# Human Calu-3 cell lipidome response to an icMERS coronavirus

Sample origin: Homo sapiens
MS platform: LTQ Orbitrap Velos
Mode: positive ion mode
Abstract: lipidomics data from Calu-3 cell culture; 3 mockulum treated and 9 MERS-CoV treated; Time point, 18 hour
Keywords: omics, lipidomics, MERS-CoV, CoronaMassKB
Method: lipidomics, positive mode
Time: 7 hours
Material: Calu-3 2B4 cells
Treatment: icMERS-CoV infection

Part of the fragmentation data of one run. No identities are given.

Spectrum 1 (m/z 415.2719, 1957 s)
123.1513 (1), 123.9566 (1), 128.9527 (2), 153.9215 (1), 157.0991 (1), 171.0051 (2), 172.0094 (1), 178.9529 (1), 187.1642 (1), 189.0158 (3), 190.0200 (3), 301.1406 (7), 302.1442 (21), 303.1467 (15), 354.3962 (1), 415.2717 (100)

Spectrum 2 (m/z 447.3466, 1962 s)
85.1134 (37), 99.0352 (11), 123.1195 (5), 141.1147 (85), 149.0330 (10), 164.9726 (9), 167.1205 (4), 175.0386 (7), 221.2021 (4), 245.2278 (6), 271.2709 (5), 277.3261 (12), 279.2850 (7), 287.1203 (7), 289.2094 (92), 300.9339 (5), 305.3620 (4), 307.2414 (46), 335.2979 (19), 341.3238 (5), 359.3877 (8), 362.1037 (9), 363.0493 (11), 375.4325 (5), 387.2586 (16), 389.3076 (5), 389.9528 (7), 391.2931 (5), 405.3433 (10), 411.3944 (26), 420.3784 (5), 429.4030 (100), 430.3526 (12), 431.2255 (82), 432.1216 (12), 439.0162 (24)

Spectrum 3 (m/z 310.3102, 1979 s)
71.9677 (3), 83.0093 (2), 95.0917 (3), 109.0462 (4), 121.0713 (2), 139.1152 (4), 142.0664 (4), 153.1372 (2), 156.1775 (7), 167.1127 (3), 177.0596 (6), 179.1033 (2), 184.1850 (15), 193.2028 (4), 198.1550 (17), 199.2223 (3), 209.1604 (2), 212.1210 (28), 224.7580 (2), 226.1700 (28), 227.1239 (2), 240.2596 (31), 250.2223 (3), 251.0696 (3), 253.2169 (2), 254.2169 (23), 267.1686 (2), 268.2558 (9), 276.3467 (3), 292.1720 (17), 293.2541 (100)

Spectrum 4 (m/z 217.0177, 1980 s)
111.0436 (10), 114.0907 (2), 133.0954 (2), 155.0700 (29), 157.0968 (3), 173.0805 (21), 177.0900 (1), 187.0022 (1), 199.0973 (3), 203.9580 (1), 217.0177 (100)

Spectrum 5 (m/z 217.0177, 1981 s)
111.1065 (6), 114.9806 (3), 129.0599 (6), 130.0520 (7), 133.1157 (2), 155.0086 (97), 157.1613 (75), 158.0555 (5), 159.1711 (5), 173.0530 (100), 199.1683 (87), 200.1816 (8)

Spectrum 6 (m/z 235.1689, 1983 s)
57.0429 (2), 67.0263 (3), 123.1460 (14), 128.9216 (3), 131.0086 (3), 135.1713 (3), 151.0250 (7), 153.1196 (3), 160.0369 (7), 163.1359 (12), 165.1241 (15), 167.0343 (3), 174.9828 (6), 177.1462 (15), 179.1949 (42), 191.9469 (5), 193.0715 (63), 194.0398 (9), 199.1016 (4), 213.1355 (2), 217.1646 (100), 218.0716 (9)

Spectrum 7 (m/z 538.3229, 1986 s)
104.1067 (33), 125.0014 (1), 128.9531 (2), 149.0448 (1), 167.9796 (16), 183.1443 (1), 184.0730 (5), 269.8810 (1), 281.0492 (2), 282.0509 (1), 283.0482 (1), 301.0588 (1), 417.0360 (2), 477.2703 (11), 488.2278 (1), 493.5353 (1), 495.2819 (3), 518.7740 (1), 538.3237 (100)

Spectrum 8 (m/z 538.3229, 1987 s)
167.9885 (28), 281.1378 (2), 283.0818 (6), 395.3353 (3), 454.1031 (4), 476.1020 (3), 477.3807 (100), 478.4039 (19), 479.9970 (3), 495.2370 (6), 503.7617 (3), 505.2230 (14), 507.2891 (3), 519.5335 (3), 520.5466 (22), 521.3115 (51), 522.3356 (6)

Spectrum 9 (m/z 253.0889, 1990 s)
59.0881 (11), 95.0998 (6), 96.9356 (2), 109.1255 (4), 111.0715 (3), 120.9657 (3), 123.0660 (3), 128.9519 (3), 136.1825 (6), 138.1610 (6), 139.1100 (5), 142.9659 (2), 147.1866 (2), 151.0540 (8), 154.9438 (3), 165.1265 (7), 167.1802 (3), 169.0962 (6), 175.0261 (2), 177.2130 (4), 178.1923 (2), 181.1011 (6), 189.2201 (2), 191.2302 (3), 193.0104 (34), 195.1566 (25), 197.1507 (9), 207.2037 (9), 211.0143 (51), 217.2468 (15), 225.2003 (10), 235.1855 (100), 236.2518 (9)

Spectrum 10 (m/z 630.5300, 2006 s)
475.4640 (7), 476.5447 (14), 477.4781 (4), 501.4541 (2), 518.4363 (100), 519.5182 (25), 558.4410 (4), 613.5500 (4)

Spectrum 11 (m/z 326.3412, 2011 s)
98.9835 (1), 128.9533 (1), 164.9205 (3), 202.9268 (1), 224.9785 (1), 266.0044 (1), 266.9890 (4), 284.2944 (1), 326.3412 (100)

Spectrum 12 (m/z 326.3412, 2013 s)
97.1246 (4), 137.0986 (7), 174.9375 (6), 177.9662 (5), 183.0936 (9), 237.1870 (4), 241.0486 (4), 249.2328 (5), 250.9745 (84), 252.2775 (3), 253.1303 (5), 257.2961 (5), 263.2831 (4), 265.1852 (3), 266.1014 (9), 267.1942 (100), 268.7338 (9), 270.1708 (5), 282.2283 (6), 283.1203 (5), 284.2622 (11), 290.3286 (11), 291.1934 (8), 294.2728 (9), 308.3433 (29), 309.2690 (11), 310.3656 (4)

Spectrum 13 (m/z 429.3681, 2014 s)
174.1371 (24), 191.0757 (4), 201.1493 (3), 208.9634 (11), 219.1767 (4), 232.2354 (3), 261.0932 (4), 271.1761 (5), 297.2726 (58), 310.2932 (4), 311.3295 (18), 313.2318 (5), 318.9546 (61), 320.0049 (8), 340.9884 (100), 342.0901 (18), 343.2211 (3), 344.2070 (4), 345.0031 (6), 355.2827 (3), 359.1148 (17), 360.0257 (3), 366.3330 (3), 367.9049 (3), 369.3440 (6), 370.8746 (13), 371.8926 (4), 373.4229 (3), 383.9687 (3), 385.0715 (7), 386.0779 (3), 393.3080 (8), 399.8555 (4), 402.0770 (12), 411.4006 (28), 412.3686 (19)

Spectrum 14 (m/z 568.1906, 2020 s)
149.0977 (4), 355.1107 (3), 371.1263 (42), 437.2680 (3), 483.0316 (6), 484.1504 (6), 491.3975 (2), 505.4656 (4), 506.2045 (3), 507.7707 (3), 509.2286 (10), 510.3315 (4), 518.4062 (9), 519.1884 (100), 523.2258 (6), 524.2584 (4), 526.3731 (2), 532.8549 (6), 540.6076 (4), 549.4916 (8), 550.6484 (20), 551.5333 (18)

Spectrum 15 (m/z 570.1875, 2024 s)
123.0411 (4), 287.1467 (4), 334.0654 (6), 371.1903 (13), 372.1858 (4), 373.1724 (24), 387.7814 (4), 427.4468 (5), 437.0264 (5), 445.2026 (8), 447.4724 (7), 462.4208 (4), 463.0329 (9), 465.2073 (6), 485.1210 (13), 486.3011 (6), 495.3508 (6), 506.7086 (8), 507.6897 (16), 509.4820 (37), 510.3767 (12), 512.5740 (23), 515.5509 (5), 520.5612 (18), 521.2387 (100), 525.6024 (5), 526.5535 (11), 527.6265 (15), 534.4045 (10), 535.5454 (15), 539.2908 (5), 548.5354 (5), 551.5023 (9), 552.5124 (17), 553.5473 (82), 560.5527 (4)

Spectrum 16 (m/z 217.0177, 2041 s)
95.0247 (2), 100.9612 (3), 128.9934 (2), 135.1196 (4), 143.1698 (21), 147.0932 (3), 155.1280 (100), 157.0623 (74), 157.9357 (13), 160.9513 (5), 173.0721 (92), 175.1890 (4), 199.1465 (97), 200.1479 (5), 213.1584 (5)

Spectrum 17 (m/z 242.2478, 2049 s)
83.1124 (9), 88.0619 (4), 89.0317 (4), 116.1145 (7), 122.0455 (8), 124.9697 (10), 129.9632 (4), 143.1138 (4), 144.0729 (6), 158.1772 (5), 162.9438 (4), 168.1433 (10), 169.1101 (21), 181.2013 (13), 182.1026 (12), 183.1142 (18), 184.0872 (4), 185.0829 (8), 187.1749 (7), 196.2409 (9), 197.2044 (16), 197.9582 (4), 198.8620 (6), 200.1566 (39), 200.9193 (10), 212.0702 (6), 213.2410 (9), 215.1739 (11), 224.2417 (92), 225.1877 (100), 226.1357 (18)

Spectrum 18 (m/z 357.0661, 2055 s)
101.9168 (2), 128.9525 (4), 147.1919 (2), 214.1490 (2), 266.1959 (2), 266.9985 (7), 267.9995 (4), 268.9959 (36), 285.0097 (15), 286.0087 (9), 287.0063 (56), 293.1430 (2), 316.8586 (5), 338.3407 (8), 339.3443 (5), 341.0366 (3), 347.1201 (2), 357.0671 (100)

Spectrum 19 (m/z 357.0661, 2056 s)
123.0688 (2), 128.8874 (2), 146.9922 (3), 223.1244 (4), 239.2581 (3), 241.2172 (3), 243.1624 (2), 245.0316 (2), 267.0383 (14), 268.0250 (23), 268.9843 (100), 269.8816 (6), 271.2375 (6), 273.0312 (5), 278.1238 (3), 281.2467 (3), 285.0696 (5), 286.0204 (3), 286.9854 (21), 288.0211 (6), 296.6804 (7), 299.0964 (3), 301.3712 (4), 313.1266 (2), 339.2983 (46), 340.4155 (6), 341.1203 (7)

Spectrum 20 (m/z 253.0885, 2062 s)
121.1222 (6), 125.1691 (2), 137.0451 (8), 138.1036 (6), 139.1525 (3), 147.0895 (2), 151.0766 (11), 166.9970 (2), 175.0587 (4), 177.0395 (6), 181.1370 (2), 193.0516 (26), 195.0997 (10), 196.1725 (3), 197.2023 (6), 211.0225 (45), 211.8578 (4), 217.2225 (12), 221.0858 (4), 235.1980 (100), 236.1306 (8)

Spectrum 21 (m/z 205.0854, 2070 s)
62.9461 (10), 93.0767 (5), 115.9214 (34), 131.9243 (4), 135.1797 (22), 146.9918 (33), 149.1004 (36), 150.1453 (33), 159.0771 (31), 161.1207 (3), 163.0375 (100), 177.0844 (8), 187.1093 (53), 188.0201 (13)

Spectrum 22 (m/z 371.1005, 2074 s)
111.1188 (4), 128.8979 (31), 146.9733 (31), 147.8704 (5), 155.1637 (3), 195.0399 (4), 203.1792 (3), 209.0612 (5), 217.2019 (3), 219.1519 (3), 241.1886 (31), 245.1777 (7), 259.1948 (100), 267.2179 (2), 269.0496 (9), 281.1618 (4), 283.1090 (7), 285.9655 (4), 286.9969 (8), 288.9690 (4), 294.9103 (3), 301.3290 (7), 311.2234 (4), 313.1935 (8), 315.2584 (3), 324.7184 (6), 326.7438 (9), 329.0271 (35), 335.3757 (5), 353.1154 (61), 354.1123 (5), 355.1043 (79)

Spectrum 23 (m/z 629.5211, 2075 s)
364.2940 (6), 431.3449 (23), 432.4148 (4), 461.4157 (6), 475.4210 (7), 487.4182 (8), 517.4655 (100), 518.4929 (24), 543.5108 (18), 544.6945 (4), 558.6693 (2), 599.6876 (2), 611.5712 (3), 612.6583 (3)

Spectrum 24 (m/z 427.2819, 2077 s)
101.0592 (15), 101.9866 (5), 111.0438 (16), 128.9533 (11), 129.0545 (10), 140.9020 (6), 185.1176 (8), 273.0030 (6), 284.9635 (5), 287.1252 (9), 287.6898 (5), 326.9768 (5), 427.2794 (100)

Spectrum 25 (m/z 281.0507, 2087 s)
95.9665 (3), 109.1173 (3), 111.0640 (3), 121.0195 (3), 128.0287 (4), 139.0038 (2), 142.0252 (4), 151.1290 (7), 169.0785 (2), 179.1613 (4), 184.1550 (2), 191.0972 (2), 196.2106 (3), 197.0688 (4), 205.0435 (2), 206.1484 (3), 207.1031 (4), 211.0313 (2), 218.1181 (3), 220.2520 (3), 221.1971 (9), 222.0983 (5), 224.1495 (2), 225.1749 (6), 235.2322 (9), 239.2519 (4), 245.1349 (21), 246.1728 (49), 253.2013 (4), 263.1830 (81), 264.1694 (100)

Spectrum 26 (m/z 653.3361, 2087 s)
91.9939 (1), 112.8671 (2), 125.1666 (2), 128.9532 (3), 228.1383 (2), 229.1095 (2), 281.1288 (3), 283.1092 (7), 311.1395 (7), 337.1919 (6), 367.2024 (8), 442.3081 (2), 447.1697 (2), 462.1701 (2), 465.1406 (2), 497.8935 (1), 541.2098 (11), 553.2786 (2), 572.3270 (2), 575.1818 (2), 597.2725 (53), 653.3353 (100)

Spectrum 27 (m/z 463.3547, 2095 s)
128.9538 (100), 149.9757 (27), 154.0735 (36), 164.9197 (36), 165.1411 (28), 279.0476 (27), 429.9446 (28), 431.7061 (31)

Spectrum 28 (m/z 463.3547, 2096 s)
129.1014 (4), 152.9495 (3), 154.9432 (4), 196.1738 (4), 233.2577 (4), 251.2305 (6), 253.0112 (10), 280.2983 (3), 283.7139 (4), 294.2405 (3), 307.3041 (6), 337.3077 (5), 343.3200 (4), 361.3141 (12), 375.1219 (3), 378.2945 (8), 379.3063 (14), 390.3384 (4), 391.3694 (5), 399.4373 (4), 401.1227 (5), 403.2091 (17), 404.3289 (6), 407.2856 (4), 411.1004 (5), 413.3262 (4), 418.4998 (5), 420.0789 (9), 421.2834 (4), 427.4978 (14), 428.4841 (4), 431.4912 (4), 435.4187 (7), 445.5161 (100), 446.2595 (77), 455.0583 (8)

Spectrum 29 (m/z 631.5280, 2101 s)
363.2721 (1), 364.2751 (1), 365.2797 (1), 431.3365 (3), 432.3392 (9), 433.3422 (6), 462.3344 (1), 463.3394 (1), 475.3973 (2), 476.4019 (7), 477.4045 (4), 488.4035 (1), 489.4044 (1), 502.4125 (1), 517.3962 (3), 518.3995 (15), 519.4025 (18), 544.4647 (3), 545.4668 (4), 557.4709 (1), 558.4788 (1), 559.4923 (1), 613.5117 (1), 615.5051 (1), 616.5103 (1), 631.5279 (100)

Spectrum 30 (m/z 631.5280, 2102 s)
364.3152 (2), 365.2958 (3), 366.2784 (2), 431.3169 (6), 432.3631 (15), 433.4407 (14), 462.3972 (4), 463.4253 (3), 475.5071 (2), 476.4525 (6), 477.4951 (4), 488.4189 (4), 489.5497 (6), 517.4541 (13), 518.4843 (70), 519.4417 (100), 520.4611 (5), 544.5027 (10), 545.5135 (18), 601.5717 (3)

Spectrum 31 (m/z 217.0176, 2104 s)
83.0850 (5), 85.0863 (3), 103.0418 (2), 111.1271 (11), 114.9979 (16), 129.1060 (8), 133.1628 (4), 147.0625 (12), 155.0796 (64), 156.0322 (7), 157.0381 (79), 161.1613 (2), 173.0197 (99), 175.1438 (12), 176.1160 (3), 189.8102 (3), 199.1048 (100), 200.1541 (7)

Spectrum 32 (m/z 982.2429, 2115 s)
229.8910 (2), 283.2186 (3), 340.0854 (7), 355.1337 (2), 429.0330 (3), 524.6636 (2), 535.2993 (5), 580.1744 (3), 603.5442 (3), 608.2899 (100), 626.2524 (21), 642.4548 (3), 702.2234 (3), 715.9371 (4), 759.2150 (3), 821.6089 (5), 842.4532 (3), 862.5341 (9), 882.5536 (4), 895.7354 (8), 897.5246 (9), 932.6287 (3), 938.4281 (2), 946.6933 (2), 950.3027 (4), 951.7295 (5), 964.8284 (12)

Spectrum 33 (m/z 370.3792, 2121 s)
95.0851 (4), 95.9925 (3), 97.1010 (5), 98.8849 (3), 109.1008 (4), 116.9681 (10), 128.9534 (12), 142.9716 (3), 152.8516 (3), 180.1863 (3), 195.0359 (100), 244.9583 (5), 252.9550 (4), 268.9499 (5), 279.3283 (3), 310.9973 (10), 329.0061 (8), 352.3565 (42), 353.0465 (4), 354.6516 (3)

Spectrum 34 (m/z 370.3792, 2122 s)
97.0394 (3), 123.1110 (2), 124.0690 (4), 167.1157 (3), 175.1355 (3), 176.1508 (2), 195.0468 (4), 238.1259 (3), 251.7490 (3), 284.9483 (3), 295.0701 (2), 312.0927 (2), 313.0244 (3), 323.3378 (2), 325.2788 (4), 327.1769 (4), 328.2424 (4), 329.1117 (14), 334.3509 (12), 335.3910 (5), 342.4243 (2), 352.4054 (85), 353.3902 (18), 355.0916 (100)

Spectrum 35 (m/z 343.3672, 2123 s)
83.9650 (5), 163.1866 (4), 163.9933 (4), 170.1633 (4), 183.1074 (12), 185.1733 (11), 193.0951 (7), 196.1219 (5), 197.1188 (7), 199.1425 (11), 201.2458 (3), 211.0165 (3), 224.0362 (4), 240.2874 (9), 243.2031 (31), 246.9566 (11), 249.1236 (13), 258.0132 (6), 259.0110 (19), 260.1077 (7), 261.2602 (8), 269.1380 (13), 270.0132 (6), 281.2648 (6), 282.7487 (13), 284.1739 (9), 285.1534 (8), 293.3369 (10), 299.0897 (12), 302.3355 (4), 307.1201 (7), 315.2949 (18), 325.2610 (100), 326.3658 (37), 327.2101 (18), 328.0428 (6)

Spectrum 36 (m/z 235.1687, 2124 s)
67.0720 (4), 85.0252 (2), 109.0448 (6), 119.0322 (18), 123.0721 (5), 124.9709 (5), 128.9029 (19), 132.9553 (4), 135.0923 (9), 139.0259 (2), 149.9691 (2), 151.0189 (9), 153.1539 (5), 156.9701 (3), 158.9811 (4), 163.1690 (4), 165.0506 (24), 167.1184 (2), 173.1982 (9), 177.0642 (7), 179.0400 (38), 189.0546 (18), 192.9441 (98), 194.1962 (5), 207.1553 (4), 217.1649 (100), 218.0407 (6), 219.0799 (4)

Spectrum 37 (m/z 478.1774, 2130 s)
91.0074 (44), 128.9531 (100), 221.2135 (49), 349.0244 (40), 367.2932 (39)

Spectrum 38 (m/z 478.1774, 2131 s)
128.8698 (6), 163.1715 (6), 167.1189 (6), 180.9182 (6), 193.1480 (6), 216.1220 (6), 248.2112 (6), 270.2687 (5), 279.2600 (6), 291.2532 (8), 313.0313 (6), 348.8176 (5), 363.2697 (6), 371.1386 (54), 378.4461 (7), 393.0934 (36), 393.9956 (8), 407.4250 (6), 416.3358 (6), 417.4876 (10), 418.4080 (8), 419.5030 (16), 420.2950 (5), 421.2014 (12), 431.2413 (10), 433.5258 (16), 434.8341 (14), 440.2224 (5), 442.1972 (15), 459.6849 (41), 460.4271 (100), 461.3249 (13), 462.0878 (8), 468.8854 (8), 469.5752 (13), 473.4485 (9)

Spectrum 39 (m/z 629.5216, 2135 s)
363.2733 (1), 388.2799 (1), 431.3364 (18), 444.3384 (1), 461.3350 (3), 475.3987 (7), 487.4003 (2), 517.3968 (34), 543.4614 (7), 557.4786 (1), 614.4920 (2), 629.5216 (100)

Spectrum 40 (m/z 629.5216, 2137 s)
364.3789 (4), 431.2721 (20), 461.3862 (3), 475.4724 (5), 476.3597 (3), 487.4016 (8), 517.3696 (100), 518.4569 (17), 543.4927 (13), 544.5607 (3), 611.5602 (3), 612.4764 (2)
